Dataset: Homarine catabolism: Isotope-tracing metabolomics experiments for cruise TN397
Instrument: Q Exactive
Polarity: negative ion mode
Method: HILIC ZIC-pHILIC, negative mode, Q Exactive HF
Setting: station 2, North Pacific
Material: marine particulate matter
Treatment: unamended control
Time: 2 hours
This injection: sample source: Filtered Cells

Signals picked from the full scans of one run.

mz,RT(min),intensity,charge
84.950,0.08,3.9e5,-
96.976,0.08,3.6e5,-
129.055,0.08,2.0e5,-
103.039,0.08,1.2e5,-
101.023,0.09,5.4e5,-
100.039,0.09,5.4e5,-
110.024,0.09,5.2e5,-
150.030,0.09,5.2e5,-
146.035,0.09,5.0e5,-
94.004,0.09,4.8e5,-
120.019,0.09,4.8e5,-
175.062,0.09,4.7e5,-
67.029,0.09,4.7e5,-
84.019,0.09,4.5e5,-
112.998,0.09,4.4e5,-
160.051,0.09,4.4e5,-
166.062,0.09,4.3e5,-
139.050,0.09,4.2e5,-
149.046,0.09,4.2e5,-
161.046,0.09,4.2e5,-
87.019,0.09,4.1e5,-
112.039,0.09,3.9e5,-
127.050,0.09,3.8e5,-
128.034,0.09,3.7e5,-
98.035,0.09,3.4e5,-
141.030,0.09,3.4e5,-
151.051,0.09,3.3e5,-
88.003,0.09,3.3e5,-
112.003,0.09,3.2e5,-
85.040,0.09,3.1e5,-
126.030,0.09,2.8e5,-
189.078,0.09,2.8e5,-
173.046,0.09,2.6e5,-
126.019,0.09,2.4e5,-
178.062,0.09,2.4e5,-
116.034,0.09,2.3e5,-
154.061,0.09,2.3e5,-
89.023,0.09,2.2e5,-
99.055,0.09,2.1e5,-
147.030,0.09,2.0e5,-
104.024,0.09,1.8e5,-
112.014,0.09,1.5e5,-
174.067,0.09,1.4e5,-
115.050,0.09,1.4e5,-
79.029,0.09,1.4e5,-
108.044,0.09,1.2e5,-
61.009,0.09,1.1e5,-
125.071,0.09,1.0e5,-
133.040,0.11,4.6e5,-
162.067,0.11,3.9e5,-
187.062,0.11,3.4e5,-
135.030,0.11,3.4e5,-
140.965,0.11,3.2e5,-
135.055,0.11,3.0e5,-
103.003,0.11,1.5e5,-
142.040,0.11,1.0e5,-
61.010,0.11,9.1e4,-
114.055,0.11,8.5e4,-
117.045,0.11,7.0e4,-
196.923,0.13,3.1e5,-
117.018,0.13,3.1e5,-
115.003,0.13,2.8e5,-
88.987,0.13,1.7e5,-
165.019,0.13,1.7e5,-
97.207,0.13,7.8e4,-
228.089,0.13,5.2e4,-
180.942,0.14,1.4e5,-
314.877,0.14,1.3e5,-
336.859,0.16,2.5e5,-
63.991,0.16,1.4e5,-
124.954,0.16,1.4e5,-
154.918,0.16,1.3e5,-
122.071,0.16,9.8e4,-
137.024,0.16,7.7e4,-
172.051,0.16,5.5e4,-
61.017,0.17,3.7e5,-
96.909,0.17,3.0e5,-
166.957,0.17,1.6e5,-
124.087,0.17,1.5e5,-
122.966,0.17,1.4e5,-
162.959,0.17,1.3e5,-
358.841,0.17,9.8e4,-
456.809,0.17,5.8e4,-
61.001,0.19,5.2e5,-
238.891,0.19,3.4e5,-
144.975,0.19,2.0e5,-
224.906,0.19,1.6e5,-
96.977,0.19,1.3e5,-
61.004,0.19,1.3e5,-
74.961,0.19,8.8e4,-
146.046,0.19,8.2e4,-
112.985,0.19,5.5e4,-
80.011,0.21,2.9e5,-
213.089,0.21,1.6e5,-
216.089,0.21,1.4e5,-
184.062,0.21,1.4e5,-
203.093,0.21,8.5e4,-
157.012,0.21,7.7e4,-
110.071,0.21,7.5e4,-
96.044,0.21,6.9e4,-
